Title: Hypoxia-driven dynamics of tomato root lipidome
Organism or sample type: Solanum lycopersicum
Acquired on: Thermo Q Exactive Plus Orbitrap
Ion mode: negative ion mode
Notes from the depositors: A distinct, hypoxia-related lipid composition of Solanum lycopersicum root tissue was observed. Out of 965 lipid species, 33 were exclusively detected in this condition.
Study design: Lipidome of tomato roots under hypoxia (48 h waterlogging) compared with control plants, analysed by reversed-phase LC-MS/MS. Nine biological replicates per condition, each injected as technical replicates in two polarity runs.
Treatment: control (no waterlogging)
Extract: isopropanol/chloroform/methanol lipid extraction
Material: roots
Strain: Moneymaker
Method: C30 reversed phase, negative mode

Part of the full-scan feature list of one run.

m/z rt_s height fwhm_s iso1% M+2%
439.1963 66 1.2e5 6 - -
130.0861 66 9.9e4 6 - -
115.9598 66 8.4e4 16 - -
159.0403 66 7.3e4 18 - -
346.2026 67 3.6e5 10 - -
421.2083 67 3.4e5 6 - -
199.1334 67 3.0e5 11 - -
217.1441 67 2.1e5 11 - -
166.0500 67 1.4e5 14 - -
319.1766 67 7.7e4 10 - -
345.1558 69 5.3e5 8 - -
283.1554 69 3.6e5 16 - -
381.1534 69 3.6e5 10 - -
413.1430 69 3.0e5 8 - -
315.1815 69 2.6e5 14 - -
209.1542 69 2.5e5 8 - -
213.1491 69 2.4e5 11 - -
423.1639 69 1.8e5 8 - -
398.0678 69 1.6e5 6 - -
311.1503 69 1.4e5 16 - -
180.0658 69 1.1e5 11 - -
277.1446 69 9.9e4 8 - -
257.1759 70 5.6e5 6 - -
243.1601 70 5.2e5 11 - -
207.1385 70 5.1e5 8 - -
296.1505 70 4.4e5 10 - -
392.0938 70 3.9e5 6 - -
325.1661 70 3.5e5 14 - -
343.2128 70 3.2e5 6 - -
279.1603 70 3.0e5 13 - -
211.1335 70 2.8e5 11 - -
287.2230 70 2.8e5 6 - -
428.0698 70 2.7e5 6 - -
311.1867 70 2.6e5 14 - -
225.1494 70 2.5e5 10 - -
313.2386 70 2.4e5 8 - -
273.1709 70 2.3e5 6 - -
397.1482 70 2.3e5 11 - -
283.1916 70 2.2e5 6 - -
318.1925 70 2.1e5 6 - -
269.1761 70 2.1e5 13 - -
224.0925 70 2.1e5 6 - -
281.1760 70 2.0e5 10 - -
367.0856 70 1.9e5 10 - -
329.1971 70 1.9e5 13 - -
101.0593 70 1.9e5 16 - -
177.0912 70 1.8e5 6 - -
355.2128 70 1.8e5 8 - -
399.2026 70 1.7e5 5 - -
355.1765 70 1.7e5 14 - -
412.0838 70 1.6e5 11 - -
285.2073 70 1.5e5 10 - -
307.1918 70 1.4e5 11 - -
158.9700 70 1.4e5 11 - -
340.2131 70 1.4e5 6 - -
245.1758 70 1.2e5 5 - -
357.2286 70 1.2e5 13 - -
313.2024 70 1.1e5 13 - -
291.1606 70 1.1e5 8 - -
365.1972 70 9.2e4 10 - -
107.9249 70 8.8e4 46 - -
159.9817 70 6.6e4 27 - -
195.1384 72 5.7e5 8 - -
163.8393 72 5.4e5 8 - -
249.1494 72 5.1e5 10 - -
165.8364 72 3.9e5 8 - -
242.0821 72 3.4e5 6 - -
174.8281 72 2.5e5 10 - -
319.8173 72 2.4e5 6 - -
271.1916 72 2.3e5 6 - -
153.8675 72 2.2e5 6 - -
321.8141 72 2.1e5 6 - -
661.3468 72 2.0e5 5 - -
215.1649 72 1.8e5 11 - -
167.8334 72 1.7e5 6 - -
361.1329 72 1.7e5 8 - -
339.2331 72 1.6e5 10 - -
196.8538 72 8.0e4 11 - -
227.1649 72 7.4e4 10 - -
172.8294 73 4.9e5 10 - -
215.0840 73 3.8e5 6 - -
135.8936 73 3.6e5 11 - -
359.2231 73 3.4e5 5 - -
303.9727 73 2.4e5 6 - -
293.8698 73 2.0e5 11 - -
207.8363 73 1.9e5 8 - -
116.9468 73 1.3e5 8 - -
173.8682 73 1.0e5 11 - -
217.0810 73 1.0e5 6 - -
135.9013 73 8.2e4 10 - -
384.0521 73 5.6e4 8 - -
146.9224 75 5.6e5 19 - -
301.1658 75 5.4e5 6 - -
278.0253 75 3.4e5 16 - -
369.1534 75 2.3e5 6 - -
314.7662 75 2.2e5 6 - -
322.7978 75 1.4e5 11 - -
137.8907 75 1.1e5 13 - -
129.8780 75 1.1e5 6 - -
293.1009 75 1.1e5 16 - -
324.7947 75 9.9e4 8 - -
165.8935 75 9.7e4 8 - -
253.1809 75 6.3e4 30 - -
111.0075 75 6.1e4 78 - -
131.9144 77 3.6e5 26 - -
179.8915 77 2.5e5 10 - -
239.0670 77 2.0e5 22 - -
163.8964 77 1.8e5 14 - -
115.9149 77 1.5e5 27 - -
332.8266 77 1.3e5 11 - -
215.8681 77 1.2e5 8 - -
181.8886 77 1.1e5 11 - -
426.1386 77 1.1e5 8 - -
180.8613 77 7.6e4 6 - -
295.8669 77 7.4e4 10 - -
293.1397 77 7.1e4 21 - -
112.0026 77 7.0e4 13 - -
150.9900 77 6.7e4 30 - -
139.0025 77 6.6e4 19 - -
101.0230 77 6.6e4 48 - -
530.0892 77 6.3e4 6 - -
178.8643 77 6.0e4 11 - -
237.1494 78 3.6e5 22 - -
540.1176 78 2.2e5 10 - -
509.1639 78 1.9e5 34 - -
539.1101 78 1.7e5 6 - -
396.1933 78 1.1e5 6 - -
193.0374 78 8.2e4 22 - -
312.1460 78 8.1e4 13 - -
552.1758 78 7.8e4 10 - -
457.1829 78 6.7e4 13 - -
163.0391 78 5.0e4 14 - -
493.1048 80 6.8e4 8 - -
235.0847 81 5.4e4 11 - -
293.2126 83 1.4e5 13 - -
144.9792 83 7.2e4 14 - -
178.9769 85 9.0e4 83 - -
262.0304 85 7.0e4 8 - -
150.9800 85 5.4e4 73 - -
147.9201 86 4.5e5 332 - -
130.9278 86 3.7e5 35 - -
112.9809 86 8.5e4 16 - -
241.9135 86 7.2e4 26 - -
189.0074 86 5.9e4 43 - -
157.1224 86 5.5e4 21 - -
571.2547 86 5.3e4 14 - -
112.9450 88 7.7e4 40 - -
396.0884 88 7.5e4 27 - -
314.8607 88 7.5e4 53 - -
150.9392 88 5.9e4 45 - -
104.9276 88 5.2e4 43 - -
146.9377 89 1.2e5 30 - -
267.1532 89 7.5e4 8 - -
257.0487 91 4.2e5 21 11 -
302.0465 91 3.9e5 19 14 -
101.9400 91 3.1e5 27 - -
258.0568 91 1.2e5 18 - -
198.9215 91 9.5e4 75 - -
129.9351 91 8.6e4 24 - -
371.8858 91 5.4e4 14 - -
195.9237 91 5.1e4 53 - -
196.9212 93 1.8e5 270 - -
162.8924 93 1.5e5 43 - -
213.9182 93 1.1e5 32 - -
286.0516 93 9.3e4 16 - -
195.9304 93 7.4e4 89 - -
353.2005 94 3.0e5 10 17 -
421.2267 94 2.0e5 13 31 -
315.2542 94 1.2e5 32 - -
481.2019 94 9.9e4 11 - -
150.9334 94 7.1e4 102 - -
573.2343 96 1.4e5 19 - -
340.8597 96 1.2e5 285 - -
162.9301 96 8.1e4 26 - -
507.2724 96 6.4e4 6 - -
342.8551 97 3.6e5 186 - -
134.9206 97 2.5e5 18 - -
144.9283 97 1.6e5 389 - -
154.9732 97 1.3e5 83 - -
156.8938 97 8.2e4 80 - -
277.1446 97 6.8e4 27 - -
105.0179 97 5.2e4 16 - -
358.9765 99 2.6e5 27 - -
206.9722 99 1.5e5 160 - -
267.1967 99 7.4e4 29 - -
132.9149 99 6.2e4 35 - -
359.2078 101 5.6e5 22 23 -
395.1905 101 5.4e5 13 18 -
334.1660 101 5.2e5 11 22 -
235.9259 101 3.7e5 306 - -
271.0645 101 3.1e5 21 - -
341.8574 101 2.9e5 108 - -
160.9174 101 2.5e5 29 - -
151.9878 101 1.7e5 211 - -
158.9810 101 1.1e5 24 - -
343.8527 101 1.0e5 89 - -
144.9271 101 9.9e4 361 - -
380.0934 101 7.8e4 11 - -
490.7862 101 6.9e4 24 - -
541.1196 101 6.9e4 18 - -
228.9938 101 6.7e4 81 - -
132.9276 101 6.5e4 21 - -
397.2266 102 2.5e5 8 - -
115.9228 102 2.1e5 129 - -
316.0620 102 2.1e5 21 - -
229.1806 102 9.4e4 27 - -
116.9306 102 8.8e4 59 - -
115.9261 102 7.3e4 37 - -
220.8770 102 6.5e4 43 - -
161.8930 102 6.4e4 49 - -
200.9189 102 5.3e4 45 - -
293.1954 102 5.3e4 6 - -
115.9150 104 2.9e5 37 - -
302.2339 104 1.7e5 16 - -
416.2267 104 1.6e5 29 - -
158.9669 104 1.3e5 13 - -
555.1535 104 1.2e5 10 - -
159.0398 104 8.9e4 27 - -
171.1382 104 6.2e4 19 - -
442.1806 104 5.9e4 8 - -
134.9205 105 3.1e5 8 - -
462.2168 105 1.4e5 8 27 -
151.0390 105 9.1e4 19 - -
150.9152 105 8.8e4 42 - -
221.1543 107 5.0e5 22 - -
423.2754 107 4.8e5 10 - -
562.3152 107 3.7e5 32 29 -
115.9236 107 2.6e5 530 - -
148.9379 107 1.7e5 138 - -
295.2279 107 1.7e5 18 - -
217.1078 107 1.6e5 10 - -
217.8535 107 1.5e5 351 - -
469.2806 107 1.5e5 8 36 -
116.9315 107 1.3e5 356 - -
158.9817 107 1.2e5 24 - -
415.3180 107 1.1e5 21 - -
393.2498 107 7.1e4 30 - -
568.1981 107 6.2e4 10 - -
132.8728 107 5.5e4 16 - -
119.9334 107 5.3e4 18 - -
115.8796 109 1.4e5 19 - -
475.2662 109 1.2e5 29 - -
441.2529 109 6.8e4 6 - -
115.9314 109 5.3e4 48 - -
309.1744 110 4.1e5 19 15 -
144.9162 110 1.7e5 26 - -
292.2037 110 1.3e5 26 - -
413.0506 110 6.0e4 22 - -
220.1465 110 5.8e4 26 - -
116.9145 110 5.5e4 26 - -
116.9333 110 5.1e4 25 - -
144.9586 112 7.9e4 26 - -
115.9066 112 5.8e4 43 - -
144.9306 112 5.8e4 22 - -
130.9277 113 5.7e5 37 - -
474.2627 113 4.1e5 29 - -
148.9177 113 3.4e5 372 - -
102.9305 113 2.9e5 38 - -
106.0396 113 2.5e5 5 - -
101.9227 113 2.4e5 330 - -
160.9783 113 2.3e5 29 - -
193.9311 113 1.0e5 57 - -
158.9091 113 9.3e4 14 - -
183.0111 113 8.6e4 14 - -
112.9449 113 7.0e4 38 - -
207.9306 113 6.9e4 34 - -
595.2894 113 6.9e4 34 - -
219.8782 113 6.4e4 48 - -
132.8715 113 5.6e4 24 - -
193.9213 113 5.2e4 13 - -
485.2787 113 5.1e4 13 - -
131.9144 115 4.4e5 135 - -
134.9206 115 3.0e5 123 - -
351.0907 115 2.6e5 22 - -
119.9230 115 2.4e5 118 - -
190.9205 115 2.2e5 224 20 -
194.9292 115 1.6e5 209 - -
297.1708 115 1.4e5 25 - -
158.9675 115 1.4e5 11 - -
112.9802 115 1.0e5 22 - -
222.1577 115 8.6e4 21 - -
176.9124 115 7.1e4 24 - -
102.9364 115 7.0e4 24 - -
346.1452 115 5.4e4 8 - -
184.8890 115 5.1e4 38 - -
360.9736 117 2.0e5 27 20 39
314.9680 117 1.3e5 27 - -
312.9710 117 1.2e5 27 - -
149.0233 117 5.6e4 46 - -
102.9401 117 5.6e4 56 - -
112.9977 117 5.2e4 19 - -
117.9238 118 3.3e5 77 - -
115.9599 118 2.1e5 29 - -
144.9792 118 1.1e5 35 - -
116.9683 118 9.5e4 49 - -
160.8917 118 8.8e4 146 - -
291.1604 118 8.2e4 24 - -
538.3151 118 6.1e4 11 - -
132.9721 118 5.8e4 35 - -
101.9287 118 5.5e4 149 - -
100.9286 118 5.4e4 26 - -
424.2473 118 5.1e4 30 - -
316.9650 118 5.0e4 25 - -
100.9652 118 4.9e4 45 - -
112.9804 121 8.7e4 37 - -
144.9302 121 5.4e4 153 - -
373.1691 123 6.5e4 6 - -
507.2729 125 6.4e4 29 - -
112.9459 125 5.3e4 18 - -
243.1964 129 7.1e4 30 - -
191.9188 131 5.9e4 40 - -
559.3126 133 6.2e4 30 - -
158.8921 133 5.4e4 81 - -
130.9277 134 4.5e5 10 - -
389.2700 134 1.7e5 38 - -
424.2789 134 9.7e4 13 - -
666.0602 134 5.8e4 21 - -
305.2158 136 4.2e5 48 15 -
101.9400 136 3.8e5 112 - -
146.9302 136 1.8e5 241 - -
478.2843 136 1.0e5 32 - -
251.1482 136 7.3e4 24 - -
215.8455 137 1.7e5 175 - -
144.8647 137 9.9e4 41 - -
358.8262 137 5.4e4 22 - -
526.3152 139 3.1e5 29 24 -
225.1130 139 5.1e4 19 - -
147.9260 142 6.3e4 30 - -
438.2627 144 2.9e5 30 25 -
450.2630 144 6.0e4 38 - -
250.1448 145 3.4e5 25 - -
388.2707 147 8.6e4 29 - -
116.8867 147 6.1e4 21 - -
115.9156 149 1.7e5 35 - -
144.8661 149 8.8e4 27 - -
116.9693 149 6.1e4 19 - -
571.2891 150 4.9e5 19 31 8
496.2681 150 7.3e4 16 32 -
214.8589 153 7.7e4 89 - -
578.3464 153 7.6e4 35 42 -
383.1867 155 1.9e5 33 33 -
269.2124 155 6.0e4 45 - -
112.9978 156 5.5e4 6 - -
257.9086 158 4.5e5 195 - -
376.2706 158 4.4e5 27 19 -
190.9276 158 3.2e5 133 - -
213.9182 158 2.5e5 70 - -
115.9155 158 1.9e5 22 - -
144.9165 158 1.5e5 58 - -
249.9781 158 1.4e5 236 - -
187.9259 158 1.2e5 68 - -
129.9351 158 1.2e5 36 - -
115.9601 160 1.5e5 38 - -
115.9158 160 1.1e5 10 - -
144.9789 160 1.0e5 22 - -
444.2580 160 7.8e4 13 - -
490.2480 160 5.6e4 27 - -
330.2651 160 5.0e4 16 - -
548.2997 161 8.9e4 38 58 -
216.8456 161 5.2e4 62 - -
112.9803 163 8.2e4 60 - -
433.2361 166 1.2e5 54 - -
319.2314 168 1.9e5 30 19 -
505.3022 168 5.5e4 24 - -
483.2730 169 2.9e5 38 28 -
443.3493 169 5.3e4 16 - -
337.2057 171 1.8e5 16 27 -
287.9037 171 1.5e5 133 25 -
299.0957 171 1.3e5 22 - -
561.3284 171 6.2e4 24 - -
305.8967 172 7.7e4 196 - -
344.0934 174 1.7e5 22 - -
480.2734 176 1.1e5 21 - -
421.2809 177 6.4e4 13 - -
585.3048 179 2.7e5 17 26 -
480.3098 179 5.4e4 22 - -
116.8869 179 5.4e4 30 - -
115.8790 180 1.4e5 16 - -
390.2866 180 7.7e4 8 - -
206.8828 180 5.9e4 39 - -
132.9150 180 5.2e4 86 - -
241.9135 182 1.3e5 100 - -
193.9312 182 8.2e4 24 - -
257.2123 182 5.6e4 41 - -
115.9609 183 1.4e5 23 - -
821.4177 183 1.1e5 19 - -
174.9254 183 1.1e5 47 - -
144.9802 183 8.8e4 23 - -
699.3812 185 1.0e5 14 34 -
513.3326 187 8.7e4 41 - -
255.2328 187 5.2e4 34 - -
130.9278 188 4.2e5 60 - -
116.9238 188 1.4e5 57 - -
115.8782 191 1.6e5 12 - -
226.9781 191 1.2e5 52 - -
117.9238 193 2.5e5 110 - -
144.9166 194 1.4e5 26 - -
381.2318 194 1.0e5 17 23 -
112.9802 194 8.6e4 20 - -
158.9675 194 6.8e4 23 - -
